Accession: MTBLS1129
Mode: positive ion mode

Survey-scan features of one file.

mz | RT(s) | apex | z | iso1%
694.023 | 190 | 4.6e3 | 3 | 110
416.731 | 190 | 1.2e4 | 2 | 42
597.593 | 190 | 4.7e3 | 3 | 86
569.273 | 191 | 8.1e3 | 3 | 84
459.980 | 191 | 4.7e3 | 2 | 41
505.297 | 191 | 4.6e3 | 3 | 74
477.305 | 191 | 4.4e3 | 2 | 64
600.323 | 191 | 2.0e4 | 3 | 87
581.325 | 192 | 2.1e4 | 2 | 52
608.622 | 192 | 6.3e3 | 3 | 83
912.929 | 192 | 4.9e3 | - | -
912.439 | 192 | 4.9e3 | - | -
257.979 | 192 | 4.3e3 | - | -
626.860 | 192 | 3.2e4 | 2 | 59
690.700 | 192 | 1.3e4 | 3 | 107
534.537 | 192 | 5.4e3 | - | -
430.892 | 192 | 4.8e3 | - | -
430.242 | 193 | 1.3e4 | - | -
503.788 | 193 | 9.6e3 | - | -
503.535 | 193 | 8.4e3 | 2 | 65
534.792 | 193 | 4.9e3 | - | -
534.545 | 193 | 4.8e3 | 2 | 60
789.468 | 193 | 6.4e3 | 1 | 44
682.851 | 193 | 4.7e3 | - | -
279.096 | 193 | 8.1e3 | - | -
414.212 | 193 | 4.3e3 | - | -
485.852 | 194 | 4.8e3 | - | -
767.759 | 194 | 2.5e4 | 3 | 150
585.807 | 194 | 1.3e4 | - | -
689.900 | 194 | 1.2e4 | 2 | 69
585.557 | 194 | 9.8e3 | 2 | 77
486.058 | 194 | 8.3e3 | - | -
775.081 | 194 | 6.7e3 | 3 | 129
780.406 | 194 | 6.3e3 | 3 | 127
633.740 | 194 | 5.9e3 | - | -
607.312 | 194 | 5.4e3 | 2 | 45
618.974 | 194 | 4.8e3 | 3 | 89
431.708 | 194 | 1.3e4 | 2 | 45
791.420 | 194 | 1.2e4 | 2 | 55
577.081 | 194 | 1.2e4 | - | -
